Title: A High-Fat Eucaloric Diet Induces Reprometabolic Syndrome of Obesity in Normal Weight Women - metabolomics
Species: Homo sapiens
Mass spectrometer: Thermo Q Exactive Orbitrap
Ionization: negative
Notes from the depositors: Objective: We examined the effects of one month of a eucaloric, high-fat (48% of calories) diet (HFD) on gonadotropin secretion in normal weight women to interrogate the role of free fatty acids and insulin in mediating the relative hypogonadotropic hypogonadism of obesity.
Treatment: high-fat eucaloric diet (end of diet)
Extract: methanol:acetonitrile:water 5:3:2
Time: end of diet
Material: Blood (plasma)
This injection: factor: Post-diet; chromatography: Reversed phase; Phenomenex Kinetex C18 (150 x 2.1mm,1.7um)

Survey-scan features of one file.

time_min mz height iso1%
0.64 304.071 4.3e5 -
0.64 129.054 1.3e7 3
0.64 325.126 7.2e6 12
0.64 113.023 4.7e6 6
0.64 161.045 4.4e6 7
0.64 101.023 4.2e6 4
0.64 239.077 3.7e6 9
0.64 71.012 3.4e6 3
0.64 143.034 3.0e6 6
0.64 118.050 2.4e6 4
0.64 174.088 1.4e6 6
0.64 268.104 1.1e6 9
0.64 131.034 1.1e6 5
0.64 298.115 9.5e5 13
0.64 131.081 5.8e5 -
0.64 309.120 4.4e5 -
0.64 254.088 4.3e5 -
0.64 85.028 4.3e5 -
0.65 179.055 3.1e7 7
0.65 225.061 4.8e6 8
0.65 119.034 4.8e6 4
0.65 359.120 4.1e6 13
0.65 177.040 1.1e6 6
0.65 149.044 8.8e5 7
0.65 215.032 1.1e7 7
0.65 87.007 1.3e6 -
0.65 277.033 1.0e6 8
0.65 102.055 4.7e5 -
0.66 83.024 2.1e6 -
0.66 310.126 1.5e6 11
0.66 130.061 1.2e6 -
0.66 294.120 7.2e5 -
0.66 188.986 5.3e5 -
0.67 114.055 7.3e6 5
0.67 163.060 3.3e6 6
0.67 223.082 3.0e6 9
0.67 209.066 1.1e6 -
0.67 220.119 4.6e5 17
0.67 146.081 5.7e5 8
0.68 116.070 2.3e7 5
0.68 112.050 3.6e6 -
0.68 172.991 3.5e6 8
0.68 187.006 2.1e6 -
0.68 135.030 2.0e6 -
0.68 296.135 1.3e6 -
0.68 148.043 9.5e5 -
0.68 181.069 6.9e5 -
0.68 263.104 5.8e5 -
0.68 130.086 7.3e6 6
0.68 286.998 1.3e6 8
0.68 75.007 9.0e5 -
0.69 94.979 3.4e6 -
0.69 285.990 2.6e6 -
0.69 154.061 2.0e6 7
0.69 71.012 1.1e6 -
0.69 115.075 4.9e5 -
0.69 130.943 4.2e5 -
0.73 134.893 2.2e6 -
0.73 96.968 9.9e5 -
0.73 108.995 4.7e5 -
0.77 194.905 1.3e6 -
0.77 117.927 8.1e5 -
0.80 172.957 1.3e6 -
0.81 83.024 1.9e6 -
0.82 94.979 4.0e6 -
0.82 134.893 2.0e6 -
0.82 154.061 7.4e5 -
0.87 116.927 8.0e6 0
0.87 83.024 2.0e6 -
0.87 117.927 9.1e5 -
0.90 172.957 1.5e6 -
0.92 94.979 2.4e6 -
0.94 134.893 1.7e6 -
0.95 83.024 2.4e6 -
1.02 83.024 2.7e6 -
1.03 116.927 8.6e6 -
1.03 114.933 4.4e5 -
1.09 94.979 3.6e6 -
1.09 83.024 2.5e6 -
1.10 117.927 9.8e5 8
1.18 83.024 2.5e6 -
1.18 164.071 1.1e6 10
1.18 140.985 5.8e5 -
1.18 86.023 4.4e5 -
1.23 187.006 1.2e6 7
1.26 94.979 3.7e6 -
1.27 172.957 1.8e6 -
1.28 83.024 2.4e6 -
1.29 83.024 2.2e6 -
1.30 94.979 3.9e6 -
1.34 116.927 7.6e6 -
1.34 83.024 2.4e6 -
1.36 94.979 3.0e6 -
1.37 116.927 7.8e6 -
1.37 117.927 8.9e5 -
1.39 94.979 3.0e6 -
1.40 134.972 5.0e5 -
1.44 162.967 9.5e5 1
1.44 84.989 6.4e5 -
1.44 218.950 5.3e5 -
1.47 112.984 4.7e6 2
1.52 83.024 1.8e6 -
1.52 194.988 7.3e5 -
1.52 262.976 7.0e5 5
1.52 344.980 6.5e5 7
1.52 426.983 4.3e5 9
1.54 128.003 5.2e5 -
1.56 99.005 9.2e5 3
1.56 86.023 5.2e5 -
1.57 141.016 6.2e7 4
1.57 127.000 2.2e7 3
1.57 305.023 7.2e6 9
1.57 223.020 6.9e6 7
1.57 291.008 5.3e6 8
1.57 387.027 4.0e6 12
1.57 373.011 3.9e6 9
1.57 209.004 3.2e6 -
1.57 276.992 2.1e6 -
1.57 455.014 2.0e6 12
1.57 469.029 2.0e6 12
1.57 358.995 2.0e6 8
1.57 537.017 1.3e6 13
1.57 440.998 1.1e6 11
1.57 551.033 9.6e5 14
1.57 523.001 8.6e5 -
1.57 181.009 7.6e5 5
1.57 619.020 7.0e5 15
1.57 605.005 4.9e5 18
1.57 633.036 4.4e5 23
1.57 263.013 4.2e5 -
1.60 485.004 6.7e5 12
1.60 552.991 5.7e5 14
1.60 128.003 4.7e5 -
1.60 634.994 4.2e5 18
1.60 567.007 4.1e5 19
1.61 470.988 6.7e5 13
1.62 86.023 4.4e5 -
1.62 403.000 9.8e5 12
1.64 83.024 2.6e6 -
1.64 320.997 1.2e6 -
1.64 388.985 9.8e5 10
1.64 456.972 4.1e5 12
1.64 306.982 1.0e6 8
1.64 374.969 5.6e5 8
1.64 238.994 5.2e5 7
1.65 292.966 5.4e5 7
1.66 156.990 4.2e6 5
1.66 224.978 4.3e5 -
1.68 142.974 2.7e6 3
1.69 128.958 2.1e6 2
1.71 83.024 2.8e6 -
1.71 239.093 1.6e6 14
1.72 171.102 4.4e5 8
1.74 94.979 3.0e6 -
1.74 224.062 2.6e6 22
1.74 172.957 1.3e6 -
1.74 238.078 1.0e6 -
1.74 103.014 9.7e5 -
1.74 115.050 6.2e5 -
1.74 113.034 5.2e5 -
1.74 203.082 6.8e6 11
1.74 157.086 9.1e5 -
1.74 68.013 7.6e5 4
1.74 221.082 5.6e5 -
1.74 271.070 4.4e5 -
1.75 201.022 8.0e5 -
1.75 173.118 4.8e5 -
1.76 245.049 1.0e6 -
1.76 193.099 4.9e5 -
1.76 263.628 4.2e5 22
1.76 254.623 7.4e5 29
1.77 83.024 4.5e6 -
1.77 172.957 1.6e6 2
1.77 173.104 1.1e6 6
1.77 97.039 1.1e6 -
1.77 187.133 7.4e5 11
1.77 129.091 7.3e5 6
1.77 86.023 7.2e5 -
1.77 134.972 6.6e5 -
1.77 229.054 5.8e5 -
1.77 136.051 4.8e5 6
1.78 185.118 5.6e5 10
1.79 367.159 5.4e6 20
1.79 242.176 1.7e6 14
1.79 162.967 1.5e6 -
1.79 165.091 1.1e6 11
1.79 464.302 5.6e5 31
1.79 369.175 2.0e6 22
1.81 94.979 4.2e6 -
1.81 155.001 1.8e6 -
1.81 448.307 1.6e6 26
1.81 140.985 9.0e5 -
1.81 449.151 7.1e5 21
1.81 84.989 6.5e5 -
1.82 201.149 4.4e5 12
1.82 171.138 4.4e5 10
1.84 175.079 4.7e5 -
1.84 121.028 2.2e6 -
1.84 194.905 1.2e6 -
1.84 118.926 5.5e5 -
1.85 116.927 2.0e7 -
1.86 300.044 1.3e6 -
1.86 363.061 9.2e5 -
1.86 261.060 8.2e5 -
1.86 377.077 5.5e5 17
1.87 299.045 9.3e6 -
1.87 301.041 9.3e5 -
1.87 345.050 7.8e5 15
1.87 367.032 7.2e5 19
1.87 121.028 2.7e6 9
1.87 117.927 2.4e6 -
1.87 146.024 2.2e6 9
1.87 242.176 1.9e6 13
1.87 307.065 1.9e6 11
1.87 377.022 1.6e6 19
1.87 359.066 7.1e5 -
1.87 503.109 5.2e5 36
1.88 239.078 1.1e8 3
1.88 285.083 5.7e7 8
1.88 299.099 5.5e7 10
1.88 116.927 2.1e7 -
1.88 240.077 7.9e6 20
1.88 443.142 5.5e6 32
1.88 265.148 4.1e6 10
1.88 221.067 2.9e6 6
1.88 339.003 7.6e5 19
1.88 277.185 7.0e5 13
1.88 123.055 4.8e5 -
1.88 275.055 3.4e6 4
1.88 127.000 3.4e6 -
1.88 112.984 3.0e6 -
1.88 297.153 1.7e6 23
1.88 267.073 9.9e5 -
1.88 76.969 8.9e5 -
1.89 117.927 2.4e6 8
1.89 321.081 9.2e5 10
1.90 302.074 8.0e5 -
1.91 311.169 4.6e6 20
1.91 143.107 1.8e6 9
1.91 165.040 1.3e6 6
1.91 134.894 8.8e5 -
1.91 309.174 6.8e5 12
1.91 115.075 5.6e5 -
1.91 225.062 4.9e5 -
1.91 291.200 4.1e5 -
1.91 239.068 9.6e5 -
1.92 267.124 8.6e5 16
1.93 144.044 9.8e6 10
1.94 325.185 4.8e6 19
1.94 293.180 9.3e5 16
1.94 421.226 5.2e5 23
1.94 165.091 5.0e5 11
1.95 556.326 4.7e5 31
1.96 554.347 5.0e6 29
1.96 161.099 4.4e6 8
1.96 540.331 4.1e6 28
1.96 283.104 7.1e5 9
1.96 297.120 4.4e5 -
1.96 339.200 2.0e6 22
1.97 221.121 2.1e7 8
1.97 207.105 5.1e6 8
1.97 141.016 4.9e6 -
1.97 237.098 6.9e5 -
1.97 476.279 6.4e5 26
1.97 222.121 5.6e5 -
1.97 834.530 5.1e5 50
1.98 158.060 2.8e6 10
2.00 407.281 1.2e6 27
2.00 565.335 5.7e5 -
2.02 578.347 2.0e6 32
2.02 564.331 1.7e6 -
2.06 391.287 5.2e5 27
2.06 451.307 4.6e5 28
2.07 143.107 2.4e6 8
2.07 443.142 1.6e6 29
2.07 405.268 6.6e5 -
2.07 582.379 5.3e5 35
2.07 568.363 4.6e5 30
2.07 357.123 5.7e5 -
2.08 239.060 8.6e6 2
2.08 223.028 1.7e6 4
2.08 240.059 1.2e6 9
2.09 465.305 4.6e5 29
2.10 171.067 5.0e5 -
2.10 159.067 4.6e5 -
2.10 147.067 4.3e5 -
2.10 157.051 4.3e5 -
2.10 160.956 7.5e5 -
2.10 162.953 5.0e5 -
2.10 371.139 4.1e5 19
2.12 222.077 5.8e5 9
2.13 443.196 1.2e6 26
2.13 193.123 1.2e6 14
2.13 865.580 6.7e5 -
2.13 826.562 5.6e5 51
2.13 419.284 5.5e5 27
2.13 446.171 4.9e5 32
2.13 816.577 4.5e5 48
2.14 365.164 6.1e6 21
2.14 445.200 2.6e6 23
2.14 431.185 2.6e6 18
2.14 429.180 2.4e6 26
2.14 383.175 1.6e6 20
2.14 227.165 9.9e5 16
2.14 840.577 9.3e5 46
2.14 850.561 7.8e5 60
2.14 309.208 5.7e5 26
2.14 119.034 4.4e5 -
2.15 106.040 9.3e6 -
2.16 169.123 1.9e6 11
2.16 194.082 5.5e5 -
2.16 473.219 4.7e5 31
2.16 157.122 9.6e6 10
2.18 866.589 4.1e5 -
2.18 411.170 1.7e6 -
2.20 315.075 5.2e5 -
2.20 313.079 3.8e6 -
2.20 864.577 1.4e6 -
2.20 314.078 7.4e5 -
2.20 503.163 6.5e5 -
2.20 489.147 5.7e5 -
2.20 91.021 4.4e5 -
2.21 83.024 5.6e6 -
2.21 195.138 6.4e5 13
2.22 311.223 1.1e6 22
2.23 451.307 1.5e6 27
2.23 183.138 9.8e5 13
2.23 437.291 8.3e5 30
2.23 106.040 2.3e7 -
2.24 391.287 1.4e6 31
2.25 171.138 8.0e6 10
2.25 198.078 4.7e5 -
2.25 365.219 6.4e6 20
2.25 305.198 3.3e6 13
2.26 351.203 9.0e6 20
2.26 389.275 4.2e5 26
2.28 269.212 4.7e5 16
2.29 106.040 3.0e7 -
2.29 83.024 6.6e6 -
2.30 425.186 1.2e6 -
2.30 403.289 5.8e5 -
2.31 197.154 5.0e5 15
2.31 165.040 3.4e6 4
2.33 185.154 9.4e5 10
2.35 223.170 4.7e5 -
2.35 106.040 3.0e7 -
2.36 83.024 6.5e6 -
2.36 205.159 1.9e6 15
2.36 250.145 4.1e5 -
2.40 407.266 2.0e6 26
2.40 469.285 6.8e5 -
2.40 91.029 2.6e6 -
2.40 82.028 9.4e5 -
2.41 199.170 4.6e6 12
2.44 467.287 1.3e7 29
2.44 453.271 7.6e6 30
2.44 470.261 1.1e6 26
2.45 225.186 6.6e5 18
2.47 239.060 8.1e5 -
2.48 83.024 7.8e6 -
2.48 301.218 9.1e5 24
2.51 106.040 3.7e7 -
2.51 83.024 7.5e6 -
2.51 122.035 1.1e6 -
2.51 177.077 7.7e5 -
2.51 105.044 7.3e5 -
2.51 120.055 2.8e6 -
2.51 161.082 1.1e6 -
2.51 134.071 9.2e5 -
2.51 135.066 9.0e5 -
2.51 96.055 6.9e5 -
2.51 108.055 6.3e5 -
2.52 695.313 2.7e6 44
2.52 681.297 1.5e6 37
2.52 213.186 7.0e5 -
2.53 100.998 5.1e5 -
2.54 277.217 8.1e6 18
2.55 327.233 4.4e6 22
2.56 443.243 9.0e5 -
2.57 106.040 4.0e7 -
2.61 106.040 3.2e7 -
2.61 116.927 1.1e7 -
2.61 124.050 2.5e6 -
2.61 173.082 1.2e6 -
2.61 212.094 6.7e5 14
2.61 189.077 5.7e5 -
2.63 116.927 1.3e7 -
2.63 83.024 7.5e6 -
2.63 303.233 5.2e6 21
2.63 132.055 4.1e6 7
2.63 147.067 2.3e6 -
2.63 150.066 1.3e6 -
2.63 144.056 1.1e6 -
2.63 122.035 1.1e6 -
2.63 146.071 1.0e6 -
2.63 200.094 9.7e5 -
2.63 174.078 8.1e5 -
2.63 162.066 6.0e5 -
2.63 183.067 5.2e5 -
2.63 158.071 4.4e5 -
